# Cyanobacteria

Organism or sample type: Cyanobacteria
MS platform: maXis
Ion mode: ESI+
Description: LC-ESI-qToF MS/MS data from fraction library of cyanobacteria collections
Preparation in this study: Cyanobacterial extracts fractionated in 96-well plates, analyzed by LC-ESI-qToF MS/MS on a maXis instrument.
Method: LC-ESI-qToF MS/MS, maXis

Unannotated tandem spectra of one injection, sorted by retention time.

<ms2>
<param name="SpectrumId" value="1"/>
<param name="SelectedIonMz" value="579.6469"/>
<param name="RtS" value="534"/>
<peak_mz>180.111 226.959 265.153 301.209 301.286 302.213 317.356 511.401 576.332 577.401</peak_mz>
<intensity>7 7 8 100 6 14 7 7 7 8</intensity>
</ms2>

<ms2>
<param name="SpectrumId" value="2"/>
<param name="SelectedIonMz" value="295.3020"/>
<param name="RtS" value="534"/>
<peak_mz>95.087 97.064 109.100 125.131 187.166 239.235 257.247 275.259 293.197 293.244</peak_mz>
<intensity>3 3 4 4 3 17 100 14 3 3</intensity>
</ms2>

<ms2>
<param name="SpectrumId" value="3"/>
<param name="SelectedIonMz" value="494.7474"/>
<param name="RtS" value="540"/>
<peak_mz>226.951 242.281 267.160 359.216 362.919 378.247 381.310 394.185 464.275 473.396</peak_mz>
<intensity>100 45 34 50 33 35 34 33 38 35</intensity>
</ms2>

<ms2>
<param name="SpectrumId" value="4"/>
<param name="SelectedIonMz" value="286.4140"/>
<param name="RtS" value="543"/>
<peak_mz>75.910 82.081 152.152 186.127 220.932 221.939 240.995 242.914 258.905 284.292</peak_mz>
<intensity>5 5 7 4 4 5 4 5 4 100</intensity>
</ms2>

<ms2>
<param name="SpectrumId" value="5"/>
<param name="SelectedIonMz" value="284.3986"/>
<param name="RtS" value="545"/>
<peak_mz>98.092 113.031 116.111 144.998 213.239 221.039 225.203 233.897 265.257 282.275</peak_mz>
<intensity>61 56 60 61 53 53 49 51 50 100</intensity>
</ms2>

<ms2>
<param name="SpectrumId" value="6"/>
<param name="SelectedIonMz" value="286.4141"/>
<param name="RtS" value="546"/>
<peak_mz>116.927 149.104 149.134 185.210 197.023 220.931 225.005 257.248 268.292 284.294</peak_mz>
<intensity>5 7 5 5 6 9 5 5 5 100</intensity>
</ms2>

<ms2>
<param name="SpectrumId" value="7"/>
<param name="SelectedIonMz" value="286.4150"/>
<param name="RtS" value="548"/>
<peak_mz>90.977 148.886 158.964 169.204 180.066 220.934 243.140 265.902 284.293 284.325</peak_mz>
<intensity>16 22 20 17 19 18 16 16 100 23</intensity>
</ms2>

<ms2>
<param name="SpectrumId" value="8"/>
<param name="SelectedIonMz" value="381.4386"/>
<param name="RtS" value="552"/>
<peak_mz>109.100 110.103 127.108 243.939 301.214 325.672 337.714 361.175 364.282 376.020</peak_mz>
<intensity>100 49 75 66 62 56 51 54 56 52</intensity>
</ms2>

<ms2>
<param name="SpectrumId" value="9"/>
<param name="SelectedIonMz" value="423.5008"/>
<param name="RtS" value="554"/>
<peak_mz>226.949 288.918 312.848 313.204 315.232 326.189 353.269 356.899 402.344 407.368</peak_mz>
<intensity>100 76 82 82 70 82 72 82 84 80</intensity>
</ms2>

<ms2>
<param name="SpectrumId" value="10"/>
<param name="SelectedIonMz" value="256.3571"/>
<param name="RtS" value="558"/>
<peak_mz>51.960 130.120 137.096 151.074 152.150 160.970 189.028 229.218 238.251 254.206</peak_mz>
<intensity>95 84 100 79 91 93 91 88 88 89</intensity>
</ms2>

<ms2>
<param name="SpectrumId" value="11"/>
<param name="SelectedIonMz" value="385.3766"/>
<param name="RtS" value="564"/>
<peak_mz>109.101 135.058 219.140 309.290 362.253 373.804 382.439 383.233 383.272 383.439</peak_mz>
<intensity>37 44 44 52 41 44 48 42 100 48</intensity>
</ms2>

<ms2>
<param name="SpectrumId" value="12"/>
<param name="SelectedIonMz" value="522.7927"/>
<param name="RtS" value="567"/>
<peak_mz>185.139 186.123 235.133 252.874 298.168 325.165 385.229 386.238 519.807 520.577</peak_mz>
<intensity>74 84 70 100 78 70 89 72 70 96</intensity>
</ms2>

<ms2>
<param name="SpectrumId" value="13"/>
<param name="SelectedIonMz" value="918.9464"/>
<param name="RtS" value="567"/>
<peak_mz>250.135 298.918 336.916 392.225 440.397 466.531 507.294 583.884 632.389 633.387</peak_mz>
<intensity>20 20 21 21 21 25 19 30 100 55</intensity>
</ms2>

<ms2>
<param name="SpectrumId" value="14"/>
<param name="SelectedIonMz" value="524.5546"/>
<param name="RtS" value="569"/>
<peak_mz>207.011 252.876 271.318 343.907 402.184 422.478 479.971 492.971 522.356 522.598</peak_mz>
<intensity>10 14 11 10 9 9 10 9 9 100</intensity>
</ms2>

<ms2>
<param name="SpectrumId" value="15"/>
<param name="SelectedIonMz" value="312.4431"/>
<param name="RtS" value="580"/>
<peak_mz>148.964 226.998 232.885 237.149 266.851 271.129 271.959 275.272 288.113 295.188</peak_mz>
<intensity>78 71 66 81 81 79 78 84 66 100</intensity>
</ms2>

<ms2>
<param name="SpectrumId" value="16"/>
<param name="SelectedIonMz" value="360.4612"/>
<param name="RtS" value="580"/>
<peak_mz>105.069 106.069 122.090 147.842 158.960 226.950 226.980 344.239 358.224 358.356</peak_mz>
<intensity>100 34 32 29 66 67 46 35 35 32</intensity>
</ms2>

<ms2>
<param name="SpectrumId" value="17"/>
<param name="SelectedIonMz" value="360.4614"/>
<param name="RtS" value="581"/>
<peak_mz>103.053 105.068 122.099 158.962 199.993 226.949 288.922 293.148 318.027 322.164</peak_mz>
<intensity>30 35 31 90 29 100 57 29 35 37</intensity>
</ms2>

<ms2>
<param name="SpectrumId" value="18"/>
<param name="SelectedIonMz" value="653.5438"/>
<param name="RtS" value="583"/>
<peak_mz>226.950 368.288 466.252 503.237 549.289 566.281 593.283 620.405 620.912 635.287</peak_mz>
<intensity>79 67 47 100 66 56 48 90 53 57</intensity>
</ms2>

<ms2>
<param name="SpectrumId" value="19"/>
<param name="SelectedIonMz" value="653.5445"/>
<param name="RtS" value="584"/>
<peak_mz>226.947 421.235 503.235 504.255 549.285 566.278 620.411 620.919 635.284 650.541</peak_mz>
<intensity>84 53 71 77 67 60 100 63 46 46</intensity>
</ms2>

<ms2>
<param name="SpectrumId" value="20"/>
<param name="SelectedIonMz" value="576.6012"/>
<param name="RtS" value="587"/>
<peak_mz>149.065 309.208 346.786 372.895 540.824 565.429 573.329 573.403 573.911 574.419</peak_mz>
<intensity>54 58 57 59 60 59 74 77 75 100</intensity>
</ms2>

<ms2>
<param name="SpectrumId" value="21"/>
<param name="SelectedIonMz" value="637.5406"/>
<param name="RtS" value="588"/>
<peak_mz>226.950 362.924 485.230 503.245 515.231 549.281 559.267 560.275 587.266 619.291</peak_mz>
<intensity>40 20 16 20 11 22 100 36 16 42</intensity>
</ms2>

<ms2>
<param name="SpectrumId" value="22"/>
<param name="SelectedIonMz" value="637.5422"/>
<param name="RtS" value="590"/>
<peak_mz>362.928 473.233 499.211 503.245 559.268 560.272 587.266 588.264 619.291 620.294</peak_mz>
<intensity>21 18 16 16 100 40 35 24 62 22</intensity>
</ms2>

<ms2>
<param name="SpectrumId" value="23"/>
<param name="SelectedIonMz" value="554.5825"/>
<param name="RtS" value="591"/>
<peak_mz>158.962 226.945 228.206 320.015 524.357 543.361 551.401 551.823 551.899 552.369</peak_mz>
<intensity>32 38 37 36 41 33 38 34 100 40</intensity>
</ms2>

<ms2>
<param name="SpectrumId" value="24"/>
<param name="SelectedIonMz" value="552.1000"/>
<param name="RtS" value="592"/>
<peak_mz>95.086 177.110 185.133 214.160 235.123 270.313 282.886 542.380 549.322 549.615</peak_mz>
<intensity>66 49 72 68 100 51 49 50 52 54</intensity>
</ms2>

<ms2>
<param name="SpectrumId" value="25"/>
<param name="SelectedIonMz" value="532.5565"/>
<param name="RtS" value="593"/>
<peak_mz>216.920 226.952 293.152 343.220 362.935 515.459 529.374 529.883 530.382 530.523</peak_mz>
<intensity>42 85 40 42 61 41 56 100 52 75</intensity>
</ms2>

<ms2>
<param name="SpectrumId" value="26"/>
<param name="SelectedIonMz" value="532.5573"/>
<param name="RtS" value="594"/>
<peak_mz>158.963 188.106 226.955 260.066 465.220 522.404 525.294 529.400 529.880 530.519</peak_mz>
<intensity>100 72 99 66 100 67 68 63 90 76</intensity>
</ms2>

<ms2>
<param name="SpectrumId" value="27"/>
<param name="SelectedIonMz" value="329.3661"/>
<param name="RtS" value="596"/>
<peak_mz>151.075 268.277 285.283 286.279 287.280 287.316 291.152 304.301 308.893 327.357</peak_mz>
<intensity>54 65 90 99 100 97 56 62 55 64</intensity>
</ms2>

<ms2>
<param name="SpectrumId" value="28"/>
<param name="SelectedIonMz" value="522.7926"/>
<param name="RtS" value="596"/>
<peak_mz>131.002 184.878 185.892 270.271 300.895 382.321 388.853 479.254 501.585 520.582</peak_mz>
<intensity>65 63 70 73 73 75 73 65 70 100</intensity>
</ms2>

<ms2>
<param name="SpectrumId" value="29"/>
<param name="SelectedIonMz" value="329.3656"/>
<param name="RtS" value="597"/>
<peak_mz>95.083 107.079 125.939 201.186 219.006 243.135 257.237 286.242 286.282 291.879</peak_mz>
<intensity>33 33 33 34 35 39 31 39 100 39</intensity>
</ms2>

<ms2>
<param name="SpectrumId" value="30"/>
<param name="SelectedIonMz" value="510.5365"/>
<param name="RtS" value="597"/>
<peak_mz>227.113 299.767 371.152 373.217 453.787 474.011 496.021 499.848 508.148 508.578</peak_mz>
<intensity>7 7 7 6 7 8 9 7 10 100</intensity>
</ms2>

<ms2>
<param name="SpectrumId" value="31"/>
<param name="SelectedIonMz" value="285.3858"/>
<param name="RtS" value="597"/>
<peak_mz>139.111 158.960 167.141 230.876 246.894 265.138 268.326</peak_mz>
<intensity>78 84 75 69 71 90 100</intensity>
</ms2>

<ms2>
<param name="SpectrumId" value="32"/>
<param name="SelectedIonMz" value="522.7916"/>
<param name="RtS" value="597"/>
<peak_mz>185.883 194.994 252.877 261.135 270.319 271.310 310.195 320.862 473.556 520.579</peak_mz>
<intensity>64 65 100 70 67 71 81 73 94 83</intensity>
</ms2>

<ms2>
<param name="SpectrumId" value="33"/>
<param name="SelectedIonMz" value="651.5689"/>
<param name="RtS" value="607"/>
<peak_mz>475.206 500.222 514.312 522.301 559.271 560.270 561.269 579.291 620.409 633.310</peak_mz>
<intensity>16 17 16 17 100 32 34 30 23 21</intensity>
</ms2>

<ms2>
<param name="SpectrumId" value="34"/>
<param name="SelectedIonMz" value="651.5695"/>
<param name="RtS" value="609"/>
<peak_mz>473.232 476.210 559.270 560.271 561.282 579.290 587.266 633.305 634.313 635.306</peak_mz>
<intensity>13 12 100 49 13 16 21 30 35 11</intensity>
</ms2>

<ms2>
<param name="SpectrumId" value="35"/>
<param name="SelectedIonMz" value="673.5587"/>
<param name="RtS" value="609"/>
<peak_mz>158.971 226.955 470.797 537.223 538.231 583.263 599.258 609.247 627.242 655.286</peak_mz>
<intensity>38 57 38 38 46 50 100 51 69 79</intensity>
</ms2>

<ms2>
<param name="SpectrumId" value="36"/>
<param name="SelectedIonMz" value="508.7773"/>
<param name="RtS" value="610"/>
<peak_mz>70.089 226.953 306.887 371.165 372.178 439.145 461.419 466.979 475.783 506.574</peak_mz>
<intensity>30 40 100 49 34 32 31 28 28 41</intensity>
</ms2>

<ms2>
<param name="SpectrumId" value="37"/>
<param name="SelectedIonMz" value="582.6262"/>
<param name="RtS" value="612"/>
<peak_mz>217.041 226.950 446.892 487.351 534.570 551.331 571.909 572.989 580.425 580.644</peak_mz>
<intensity>90 100 98 79 79 80 90 84 85 84</intensity>
</ms2>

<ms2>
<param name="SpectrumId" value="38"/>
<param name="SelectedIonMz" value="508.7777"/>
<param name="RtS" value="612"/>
<peak_mz>256.262 284.323 298.137 305.208 306.895 445.295 460.155 465.317 484.771 499.488</peak_mz>
<intensity>75 100 81 81 70 70 75 72 89 86</intensity>
</ms2>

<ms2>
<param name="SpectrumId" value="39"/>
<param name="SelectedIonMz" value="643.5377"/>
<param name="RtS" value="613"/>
<peak_mz>190.102 195.114 226.951 306.894 351.412 541.248 545.238 612.319 640.424 640.930</peak_mz>
<intensity>70 61 88 57 65 63 56 56 71 100</intensity>
</ms2>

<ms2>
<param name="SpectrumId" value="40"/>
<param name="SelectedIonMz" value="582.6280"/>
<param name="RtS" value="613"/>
<peak_mz>158.961 233.184 243.167 282.252 310.838 447.292 501.033 526.286 542.027 578.654</peak_mz>
<intensity>100 54 59 70 64 59 54 57 55 58</intensity>
</ms2>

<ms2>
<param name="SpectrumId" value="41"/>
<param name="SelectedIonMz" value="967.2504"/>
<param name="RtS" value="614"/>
<peak_mz>226.953 288.930 362.926 494.566 495.297 495.568 495.658 496.298 496.570 686.849</peak_mz>
<intensity>7 9 6 100 28 53 5 11 16 5</intensity>
</ms2>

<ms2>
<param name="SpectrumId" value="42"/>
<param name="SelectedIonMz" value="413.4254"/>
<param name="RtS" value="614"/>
<peak_mz>133.980 236.046 265.175 301.138 362.286 371.195 393.365 410.472 411.316 411.479</peak_mz>
<intensity>22 27 19 57 19 27 19 100 36 71</intensity>
</ms2>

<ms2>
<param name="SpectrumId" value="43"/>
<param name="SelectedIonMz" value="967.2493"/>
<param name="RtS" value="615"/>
<peak_mz>158.960 197.207 226.950 494.566 495.305 495.523 495.565 496.297 575.533 692.824</peak_mz>
<intensity>8 9 17 100 15 8 51 12 8 11</intensity>
</ms2>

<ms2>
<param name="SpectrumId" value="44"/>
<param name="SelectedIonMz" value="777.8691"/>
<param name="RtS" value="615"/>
<peak_mz>158.958 186.121 257.120 358.162 495.295 556.777 578.869 643.291 651.866 703.474</peak_mz>
<intensity>50 68 48 59 100 48 52 84 49 50</intensity>
</ms2>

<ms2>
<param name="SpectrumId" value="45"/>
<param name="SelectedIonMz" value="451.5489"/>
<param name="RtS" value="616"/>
<peak_mz>167.011 180.977 195.170 226.955 228.956 235.121 244.920 413.265 430.386 434.313</peak_mz>
<intensity>38 36 33 33 32 38 32 100 35 43</intensity>
</ms2>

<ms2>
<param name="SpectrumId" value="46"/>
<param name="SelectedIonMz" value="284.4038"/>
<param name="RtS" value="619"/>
<peak_mz>95.086 105.070 110.091 141.959 149.058 179.806 192.781 218.998 229.100 282.278</peak_mz>
<intensity>100 79 66 60 65 76 72 75 69 75</intensity>
</ms2>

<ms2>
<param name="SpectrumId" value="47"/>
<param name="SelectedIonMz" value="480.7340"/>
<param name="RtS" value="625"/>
<peak_mz>242.273 243.946 245.051 263.162 343.142 345.202 382.150 435.370 444.304 478.226</peak_mz>
<intensity>75 76 69 79 70 70 84 82 72 100</intensity>
</ms2>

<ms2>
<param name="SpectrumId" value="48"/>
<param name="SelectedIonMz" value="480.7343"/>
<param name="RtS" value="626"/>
<peak_mz>256.288 278.181 284.811 311.339 359.220 392.839 434.316 456.402 462.831 479.204</peak_mz>
<intensity>100 81 87 87 81 87 90 83 98 85</intensity>
</ms2>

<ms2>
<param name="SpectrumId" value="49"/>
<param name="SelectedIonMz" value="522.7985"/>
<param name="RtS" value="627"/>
<peak_mz>184.888 218.083 268.300 270.313 318.135 320.864 389.659 443.324 520.321 520.578</peak_mz>
<intensity>53 34 32 42 33 37 39 33 48 100</intensity>
</ms2>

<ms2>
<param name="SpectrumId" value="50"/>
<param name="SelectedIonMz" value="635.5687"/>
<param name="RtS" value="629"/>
<peak_mz>158.962 226.950 362.927 430.913 498.906 561.286 562.288 563.297 564.304 633.416</peak_mz>
<intensity>27 41 53 44 26 100 39 52 18 14</intensity>
</ms2>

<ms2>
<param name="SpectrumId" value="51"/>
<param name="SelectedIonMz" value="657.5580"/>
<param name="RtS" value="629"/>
<peak_mz>184.889 185.131 194.116 226.950 252.880 320.864 483.223 524.823 585.281 586.276</peak_mz>
<intensity>100 53 48 87 64 58 69 76 61 59</intensity>
</ms2>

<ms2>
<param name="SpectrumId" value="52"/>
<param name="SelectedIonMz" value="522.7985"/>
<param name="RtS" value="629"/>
<peak_mz>184.890 221.135 267.272 270.313 320.867 388.844 477.278 489.299 519.569 520.578</peak_mz>
<intensity>45 37 37 100 73 52 45 39 38 69</intensity>
</ms2>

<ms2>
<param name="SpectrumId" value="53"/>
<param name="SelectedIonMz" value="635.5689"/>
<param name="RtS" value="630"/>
<peak_mz>158.963 226.949 362.925 430.913 461.235 533.253 535.279 561.285 562.286 563.297</peak_mz>
<intensity>15 45 60 39 16 15 16 100 43 42</intensity>
</ms2>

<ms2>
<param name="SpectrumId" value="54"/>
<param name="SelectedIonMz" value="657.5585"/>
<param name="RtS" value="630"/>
<peak_mz>226.950 235.123 252.873 320.866 374.273 470.219 524.832 585.285 591.484 591.517</peak_mz>
<intensity>87 50 100 72 55 49 99 76 63 55</intensity>
</ms2>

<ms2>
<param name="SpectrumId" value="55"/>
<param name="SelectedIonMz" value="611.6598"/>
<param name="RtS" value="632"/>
<peak_mz>226.948 261.889 270.986 275.120 336.919 362.936 608.742 608.950 609.103 609.443</peak_mz>
<intensity>100 32 36 32 40 38 31 52 39 55</intensity>
</ms2>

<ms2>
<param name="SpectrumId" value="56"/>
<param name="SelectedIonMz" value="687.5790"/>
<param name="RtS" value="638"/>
<peak_mz>158.962 226.948 264.270 449.252 541.212 550.777 655.284 656.295 684.438 685.439</peak_mz>
<intensity>38 43 44 27 28 28 31 34 27 100</intensity>
</ms2>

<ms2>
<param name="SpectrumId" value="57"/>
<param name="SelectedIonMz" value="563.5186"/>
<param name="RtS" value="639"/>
<peak_mz>226.950 294.933 362.926 430.914 447.218 461.234 535.265 535.301 536.272 536.311</peak_mz>
<intensity>100 30 75 75 28 26 58 52 31 41</intensity>
</ms2>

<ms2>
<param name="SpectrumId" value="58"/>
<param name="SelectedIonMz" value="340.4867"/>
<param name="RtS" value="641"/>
<peak_mz>115.027 163.146 338.347</peak_mz>
<intensity>64 76 100</intensity>
</ms2>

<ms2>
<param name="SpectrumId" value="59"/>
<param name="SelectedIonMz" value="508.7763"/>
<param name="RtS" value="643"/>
<peak_mz>226.950 229.236 254.290 255.279 270.310 306.898 371.153 441.300 455.800 489.345</peak_mz>
<intensity>58 34 47 31 30 100 38 75 31 33</intensity>
</ms2>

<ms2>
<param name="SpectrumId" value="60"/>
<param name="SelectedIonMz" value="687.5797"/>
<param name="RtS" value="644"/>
<peak_mz>527.203 528.208 541.215 542.224 543.234 641.277 642.276 643.281 644.289 685.438</peak_mz>
<intensity>72 78 66 90 85 78 95 100 78 90</intensity>
</ms2>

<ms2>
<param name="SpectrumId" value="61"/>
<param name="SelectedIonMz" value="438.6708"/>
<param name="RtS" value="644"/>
<peak_mz>186.879 214.248 223.126 287.245 354.677 371.159 419.175</peak_mz>
<intensity>56 76 66 53 56 100 74</intensity>
</ms2>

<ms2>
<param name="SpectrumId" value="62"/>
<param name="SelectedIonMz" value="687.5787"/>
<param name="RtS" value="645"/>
<peak_mz>158.960 226.951 390.258 509.191 527.203 542.226 641.263 642.281 643.289 685.437</peak_mz>
<intensity>44 41 42 41 67 62 49 63 96 100</intensity>
</ms2>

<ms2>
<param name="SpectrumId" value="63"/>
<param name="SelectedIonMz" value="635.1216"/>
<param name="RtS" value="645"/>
<peak_mz>158.962 226.779 226.952 320.116 362.925 430.914 434.965 499.900 631.433 633.418</peak_mz>
<intensity>60 12 100 13 56 77 14 14 15 21</intensity>
</ms2>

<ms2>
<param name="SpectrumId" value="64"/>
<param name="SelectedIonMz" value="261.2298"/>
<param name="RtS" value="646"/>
<peak_mz>173.102 178.978 187.056 188.979 248.126 258.276 259.029 259.156 259.287</peak_mz>
<intensity>56 56 52 56 48 53 58 100 56</intensity>
</ms2>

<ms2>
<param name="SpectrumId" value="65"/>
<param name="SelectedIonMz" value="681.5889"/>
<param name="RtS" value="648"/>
<peak_mz>158.964 226.949 263.124 503.242 521.243 549.285 593.272 594.274 595.283 678.480</peak_mz>
<intensity>32 81 26 44 27 40 100 59 29 26</intensity>
</ms2>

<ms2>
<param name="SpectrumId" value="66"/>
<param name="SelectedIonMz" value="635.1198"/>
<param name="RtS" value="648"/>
<peak_mz>158.963 226.949 362.924 363.928 384.274 430.913 431.917 498.903 566.890 633.438</peak_mz>
<intensity>43 100 74 18 16 35 12 22 15 21</intensity>
</ms2>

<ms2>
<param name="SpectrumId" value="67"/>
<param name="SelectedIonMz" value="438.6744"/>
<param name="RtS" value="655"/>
<peak_mz>137.094 159.053 227.066 288.858 332.065 342.928 371.355 372.358 400.084 436.459</peak_mz>
<intensity>32 34 45 29 36 31 100 38 30 29</intensity>
</ms2>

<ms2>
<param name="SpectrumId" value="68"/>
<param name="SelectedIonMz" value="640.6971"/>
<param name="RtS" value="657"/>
<peak_mz>159.045 217.043 227.067 243.299 272.343 363.108 507.391 629.777 638.289 638.809</peak_mz>
<intensity>69 61 100 79 56 65 68 55 62 57</intensity>
</ms2>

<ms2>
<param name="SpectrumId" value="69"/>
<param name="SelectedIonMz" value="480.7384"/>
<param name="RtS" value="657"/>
<peak_mz>159.046 227.059 254.136 277.318 291.006 301.361 367.762 441.523 477.572 480.736</peak_mz>
<intensity>42 20 20 20 28 23 21 100 23 23</intensity>
</ms2>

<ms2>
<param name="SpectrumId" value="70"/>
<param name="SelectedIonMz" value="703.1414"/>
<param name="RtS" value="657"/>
<peak_mz>159.046 227.069 295.091 363.116 431.139 499.157 567.181 605.623 656.637 657.640</peak_mz>
<intensity>15 60 14 13 100 16 10 11 16 10</intensity>
</ms2>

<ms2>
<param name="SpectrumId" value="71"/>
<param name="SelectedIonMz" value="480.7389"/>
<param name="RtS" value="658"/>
<peak_mz>189.235 227.072 270.275 371.353 383.395 441.535 442.532 447.321 475.580 478.534</peak_mz>
<intensity>50 62 47 50 44 100 59 50 45 46</intensity>
</ms2>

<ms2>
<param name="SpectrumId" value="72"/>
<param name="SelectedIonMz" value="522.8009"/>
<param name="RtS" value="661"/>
<peak_mz>184.984 253.013 254.006 321.029 322.030 389.053 489.085 489.794 499.163 520.852</peak_mz>
<intensity>85 100 64 74 59 79 66 56 61 95</intensity>
</ms2>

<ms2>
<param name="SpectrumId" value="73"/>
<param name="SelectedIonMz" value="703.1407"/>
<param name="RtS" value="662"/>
<peak_mz>158.903 159.046 227.068 228.073 363.112 431.135 432.141 499.165 541.494 567.179</peak_mz>
<intensity>13 28 100 18 28 75 17 25 17 19</intensity>
</ms2>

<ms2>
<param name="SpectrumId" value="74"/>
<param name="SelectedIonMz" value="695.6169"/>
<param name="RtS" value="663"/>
<peak_mz>105.126 227.072 365.031 503.505 516.240 549.567 593.584 594.588 595.582 693.619</peak_mz>
<intensity>18 40 13 33 13 62 100 38 18 13</intensity>
</ms2>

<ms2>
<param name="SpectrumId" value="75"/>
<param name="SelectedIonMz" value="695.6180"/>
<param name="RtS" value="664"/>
<peak_mz>227.066 363.118 503.505 549.569 593.586 594.589 621.631 649.633 693.608 695.608</peak_mz>
<intensity>25 31 34 51 100 53 26 18 68 29</intensity>
</ms2>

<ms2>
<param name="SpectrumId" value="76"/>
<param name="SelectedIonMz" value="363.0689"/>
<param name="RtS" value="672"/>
<peak_mz>125.162 159.044 161.050 185.804 217.224 227.069 360.338 360.425 361.337 361.420</peak_mz>
<intensity>7 74 8 6 8 100 6 6 10 14</intensity>
</ms2>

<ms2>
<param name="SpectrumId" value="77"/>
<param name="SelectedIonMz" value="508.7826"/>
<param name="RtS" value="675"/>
<peak_mz>175.170 182.046 227.067 371.356 374.386 439.369 441.525 442.374 469.575 506.812</peak_mz>
<intensity>43 51 80 100 42 52 82 46 44 57</intensity>
</ms2>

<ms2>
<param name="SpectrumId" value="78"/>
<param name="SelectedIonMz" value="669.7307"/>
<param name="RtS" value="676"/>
<peak_mz>159.048 227.068 228.080 295.097 363.114 431.136 499.159 539.906 666.272 667.347</peak_mz>
<intensity>52 100 54 30 49 40 39 27 27 27</intensity>
</ms2>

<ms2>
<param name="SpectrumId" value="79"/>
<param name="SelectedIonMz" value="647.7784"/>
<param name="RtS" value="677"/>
<peak_mz>222.277 223.277 235.251 263.298 264.301 319.390 320.395 475.654 503.703 647.771</peak_mz>
<intensity>13 19 100 65 17 33 13 15 30 21</intensity>
</ms2>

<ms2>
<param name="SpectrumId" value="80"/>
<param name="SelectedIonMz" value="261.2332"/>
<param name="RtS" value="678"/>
<peak_mz>179.099 184.963 187.151 189.087 191.065 203.206 215.209 225.257 259.215 259.252</peak_mz>
<intensity>66 100 66 66 56 65 66 54 61 58</intensity>
</ms2>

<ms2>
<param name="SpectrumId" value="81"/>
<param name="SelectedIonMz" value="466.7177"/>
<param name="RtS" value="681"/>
<peak_mz>130.076 159.050 227.067 261.222 262.258 266.103 300.049 464.418 464.523 464.763</peak_mz>
<intensity>33 36 100 37 37 38 34 37 42 46</intensity>
</ms2>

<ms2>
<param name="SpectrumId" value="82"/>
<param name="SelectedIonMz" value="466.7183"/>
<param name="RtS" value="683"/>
<peak_mz>130.053 227.070 331.168 353.025 399.402 423.424 431.142 463.439 464.540 464.744</peak_mz>
<intensity>69 78 66 71 72 71 100 69 71 81</intensity>
</ms2>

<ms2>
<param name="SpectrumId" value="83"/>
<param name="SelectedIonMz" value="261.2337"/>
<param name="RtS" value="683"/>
<peak_mz>149.146 163.947 180.015 182.180 189.075 191.084 259.156 259.245 259.281</peak_mz>
<intensity>100 86 66 55 54 78 77 74 57</intensity>
</ms2>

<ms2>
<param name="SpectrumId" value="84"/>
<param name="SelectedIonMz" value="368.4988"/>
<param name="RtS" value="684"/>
<peak_mz>130.150 135.122 184.979 219.200 220.851 227.253 230.127 253.006 254.998 289.259</peak_mz>
<intensity>36 39 37 39 35 47 34 100 35 34</intensity>
</ms2>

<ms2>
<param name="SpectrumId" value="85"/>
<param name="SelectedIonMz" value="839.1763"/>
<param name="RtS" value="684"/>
<peak_mz>159.046 159.067 227.069 363.117 431.137 499.154 567.181 703.229 704.222 771.255</peak_mz>
<intensity>34 16 100 24 33 21 47 39 21 25</intensity>
</ms2>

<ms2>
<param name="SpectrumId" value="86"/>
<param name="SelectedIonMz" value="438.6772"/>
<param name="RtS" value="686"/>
<peak_mz>99.946 201.173 202.819 273.239 285.288 302.341 371.349 374.932 401.257 436.527</peak_mz>
<intensity>30 36 30 32 32 36 100 36 32 40</intensity>
</ms2>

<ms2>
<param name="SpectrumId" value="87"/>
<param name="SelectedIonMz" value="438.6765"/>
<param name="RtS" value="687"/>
<peak_mz>138.158 235.125 237.042 273.107 312.898 314.304 353.904 371.358 372.359 436.461</peak_mz>
<intensity>26 26 25 22 23 22 25 100 70 22</intensity>
</ms2>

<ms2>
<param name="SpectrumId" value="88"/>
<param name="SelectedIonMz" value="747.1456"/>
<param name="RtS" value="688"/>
<peak_mz>227.069 267.108 337.107 349.370 709.756 710.763 711.748 745.053 745.209 747.138</peak_mz>
<intensity>57 48 61 50 53 52 80 58 100 52</intensity>
</ms2>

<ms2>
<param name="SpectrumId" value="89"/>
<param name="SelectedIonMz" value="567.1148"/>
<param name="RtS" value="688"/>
<peak_mz>159.045 227.069 295.089 363.113 364.118 431.136 432.135 433.132 499.157 522.822</peak_mz>
<intensity>26 81 33 100 11 56 8 9 9 7</intensity>
</ms2>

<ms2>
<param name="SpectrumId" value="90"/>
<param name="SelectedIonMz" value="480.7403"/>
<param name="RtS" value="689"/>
<peak_mz>213.120 226.195 232.747 349.366 413.473 414.449 415.240 427.822 477.556 478.566</peak_mz>
<intensity>80 82 84 86 90 86 96 88 100 86</intensity>
</ms2>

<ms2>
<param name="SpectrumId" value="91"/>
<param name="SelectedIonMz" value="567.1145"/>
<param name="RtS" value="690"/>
<peak_mz>159.045 227.066 295.091 363.113 431.136 433.144 499.158 522.826 563.657 564.759</peak_mz>
<intensity>22 100 26 94 40 7 16 8 9 7</intensity>
</ms2>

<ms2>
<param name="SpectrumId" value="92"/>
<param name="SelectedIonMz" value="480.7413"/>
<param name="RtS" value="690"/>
<peak_mz>123.154 135.066 213.012 354.357 362.311 411.286 449.504 473.238 477.736 478.766</peak_mz>
<intensity>73 88 79 73 83 88 71 71 100 94</intensity>
</ms2>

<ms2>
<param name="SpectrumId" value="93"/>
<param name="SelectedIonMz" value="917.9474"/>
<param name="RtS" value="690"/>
<peak_mz>227.068 531.513 552.559 591.564 625.546 626.549 639.618 643.565 870.002 916.074</peak_mz>
<intensity>23 34 29 37 100 28 37 33 32 30</intensity>
</ms2>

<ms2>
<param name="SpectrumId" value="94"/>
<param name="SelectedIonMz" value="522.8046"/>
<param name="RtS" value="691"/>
<peak_mz>184.984 227.069 321.031 331.067 389.058 454.400 457.079 519.593 520.579 520.847</peak_mz>
<intensity>29 25 39 24 24 23 19 27 19 100</intensity>
</ms2>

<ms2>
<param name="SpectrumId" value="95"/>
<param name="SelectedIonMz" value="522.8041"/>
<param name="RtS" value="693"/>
<peak_mz>178.877 184.985 227.068 248.013 295.077 321.027 386.384 389.055 453.387 520.852</peak_mz>
<intensity>24 35 29 24 23 69 24 100 44 92</intensity>
</ms2>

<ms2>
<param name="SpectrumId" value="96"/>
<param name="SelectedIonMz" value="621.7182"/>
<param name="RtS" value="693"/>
<peak_mz>217.038 234.240 295.302 309.327 352.408 384.473 407.486 408.492 520.843 619.761</peak_mz>
<intensity>55 57 55 82 60 64 88 56 100 72</intensity>
</ms2>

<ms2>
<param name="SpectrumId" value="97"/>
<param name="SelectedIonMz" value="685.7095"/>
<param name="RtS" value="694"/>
<peak_mz>159.051 165.144 227.068 272.841 363.130 499.208 585.738 635.197 683.787 683.867</peak_mz>
<intensity>35 29 100 30 35 33 29 32 64 43</intensity>
</ms2>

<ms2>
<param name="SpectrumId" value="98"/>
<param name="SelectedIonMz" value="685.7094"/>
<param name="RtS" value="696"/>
<peak_mz>159.043 182.032 217.034 227.067 227.183 243.299 390.458 515.653 683.793 683.932</peak_mz>
<intensity>47 19 19 100 19 22 32 20 51 21</intensity>
</ms2>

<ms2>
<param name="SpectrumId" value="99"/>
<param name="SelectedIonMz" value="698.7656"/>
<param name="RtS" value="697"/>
<peak_mz>91.027 159.044 159.075 227.069 359.441 363.111 431.138 499.155 567.183 635.203</peak_mz>
<intensity>12 28 12 100 20 36 63 13 31 14</intensity>
</ms2>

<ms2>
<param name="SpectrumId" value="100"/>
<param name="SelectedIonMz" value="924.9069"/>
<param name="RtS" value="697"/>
<peak_mz>227.068 625.546 626.547 627.547 642.557 643.567 644.560 922.013 922.499 923.012</peak_mz>
<intensity>35 100 66 77 26 53 36 60 33 63</intensity>
</ms2>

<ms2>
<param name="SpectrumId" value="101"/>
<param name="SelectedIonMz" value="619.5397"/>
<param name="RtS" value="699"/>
<peak_mz>135.073 207.206 227.064 263.264 407.496 519.633 535.993 582.130 615.568 617.741</peak_mz>
<intensity>48 90 49 45 50 100 41 43 43 59</intensity>
</ms2>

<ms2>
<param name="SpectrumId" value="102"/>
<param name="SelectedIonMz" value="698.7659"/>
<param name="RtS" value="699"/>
<peak_mz>159.045 227.066 363.109 421.106 431.134 499.158 567.182 635.202 695.779 697.016</peak_mz>
<intensity>12 100 10 10 50 16 49 11 11 11</intensity>
</ms2>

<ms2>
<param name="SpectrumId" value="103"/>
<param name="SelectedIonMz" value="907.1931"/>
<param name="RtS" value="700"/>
<peak_mz>159.047 227.068 295.092 363.108 431.134 499.166 567.184 635.205 703.230 837.980</peak_mz>
<intensity>25 100 15 26 33 13 11 28 14 12</intensity>
</ms2>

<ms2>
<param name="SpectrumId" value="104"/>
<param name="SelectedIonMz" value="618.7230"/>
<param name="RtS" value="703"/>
<peak_mz>136.105 179.118 217.032 267.145 363.115 372.443 390.462 391.468 396.080 562.599</peak_mz>
<intensity>9 6 6 5 7 5 100 47 5 5</intensity>
</ms2>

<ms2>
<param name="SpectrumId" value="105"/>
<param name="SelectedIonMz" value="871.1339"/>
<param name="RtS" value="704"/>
<peak_mz>159.046 227.068 567.179 592.586 593.580 594.584 605.801 635.214 703.231 868.039</peak_mz>
<intensity>17 100 25 16 24 16 17 21 20 18</intensity>
</ms2>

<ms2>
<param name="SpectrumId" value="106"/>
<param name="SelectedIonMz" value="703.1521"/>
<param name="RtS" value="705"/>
<peak_mz>159.045 227.069 348.407 363.115 431.137 432.138 567.189 699.348 699.859 700.348</peak_mz>
<intensity>25 100 23 45 70 24 20 28 17 16</intensity>
</ms2>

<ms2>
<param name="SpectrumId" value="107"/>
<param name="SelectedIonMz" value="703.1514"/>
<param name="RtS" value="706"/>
<peak_mz>159.046 227.069 295.091 348.411 363.116 431.138 499.159 567.188 699.848 700.362</peak_mz>
<intensity>37 98 15 13 27 100 25 31 13 12</intensity>
</ms2>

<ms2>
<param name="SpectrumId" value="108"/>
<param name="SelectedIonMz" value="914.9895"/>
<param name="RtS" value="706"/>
<peak_mz>227.069 579.557 580.566 591.568 592.574 607.570 637.639 639.615 870.004 871.007</peak_mz>
<intensity>57 29 20 100 63 30 17 51 49 21</intensity>
</ms2>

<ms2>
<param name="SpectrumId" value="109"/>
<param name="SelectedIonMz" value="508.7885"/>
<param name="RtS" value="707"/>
<peak_mz>159.050 227.068 243.129 243.216 285.305 307.050 323.280 371.354 505.882 507.060</peak_mz>
<intensity>38 100 37 40 48 38 38 44 49 60</intensity>
</ms2>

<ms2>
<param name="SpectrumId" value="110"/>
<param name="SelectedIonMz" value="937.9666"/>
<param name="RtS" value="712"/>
<peak_mz>227.067 363.115 431.136 537.505 538.506 539.505 571.485 614.557 659.623 665.553</peak_mz>
<intensity>100 32 29 48 30 22 22 21 49 24</intensity>
</ms2>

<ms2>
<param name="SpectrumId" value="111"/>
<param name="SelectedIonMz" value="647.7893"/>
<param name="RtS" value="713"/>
<peak_mz>137.126 222.271 227.067 263.296 264.303 265.303 319.386 337.411 503.708 645.823</peak_mz>
<intensity>8 16 9 100 23 6 16 6 9 6</intensity>
</ms2>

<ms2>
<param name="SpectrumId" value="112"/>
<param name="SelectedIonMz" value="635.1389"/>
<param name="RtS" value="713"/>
<peak_mz>159.044 227.068 363.111 381.134 431.138 435.249 499.160 559.551 561.407 567.199</peak_mz>
<intensity>30 100 52 6 62 5 13 6 6 10</intensity>
</ms2>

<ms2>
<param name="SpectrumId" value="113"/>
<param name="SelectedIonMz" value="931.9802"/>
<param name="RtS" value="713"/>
<peak_mz>227.066 503.512 537.505 565.536 593.587 594.583 595.600 607.561 653.638 799.976</peak_mz>
<intensity>47 40 100 75 49 36 32 31 73 37</intensity>
</ms2>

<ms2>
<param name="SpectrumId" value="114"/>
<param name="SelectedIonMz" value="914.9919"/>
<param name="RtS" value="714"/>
<peak_mz>559.528 565.541 579.564 591.570 592.572 593.575 639.615 870.009 871.009 872.009</peak_mz>
<intensity>36 29 43 100 73 35 38 46 38 34</intensity>
</ms2>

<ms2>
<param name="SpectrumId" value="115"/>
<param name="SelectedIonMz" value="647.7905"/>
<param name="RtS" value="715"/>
<peak_mz>222.275 235.246 263.297 264.301 265.300 319.388 320.399 390.463 503.711 601.829</peak_mz>
<intensity>6 5 100 18 6 15 8 6 5 8</intensity>
</ms2>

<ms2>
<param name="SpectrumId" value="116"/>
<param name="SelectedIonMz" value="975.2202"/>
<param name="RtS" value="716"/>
<peak_mz>159.046 227.068 295.091 363.115 431.133 567.188 703.219 704.232 771.247 839.279</peak_mz>
<intensity>12 100 17 38 23 19 21 13 12 10</intensity>
</ms2>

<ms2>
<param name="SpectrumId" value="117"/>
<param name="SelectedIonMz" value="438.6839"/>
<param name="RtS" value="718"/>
<peak_mz>142.129 371.354 372.356 406.427</peak_mz>
<intensity>30 100 25 33</intensity>
</ms2>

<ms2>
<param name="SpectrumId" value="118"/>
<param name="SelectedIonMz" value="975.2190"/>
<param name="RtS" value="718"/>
<peak_mz>159.046 227.067 363.112 431.139 567.187 588.546 699.709 703.229 771.254 839.270</peak_mz>
<intensity>19 100 43 31 17 12 13 39 12 21</intensity>
</ms2>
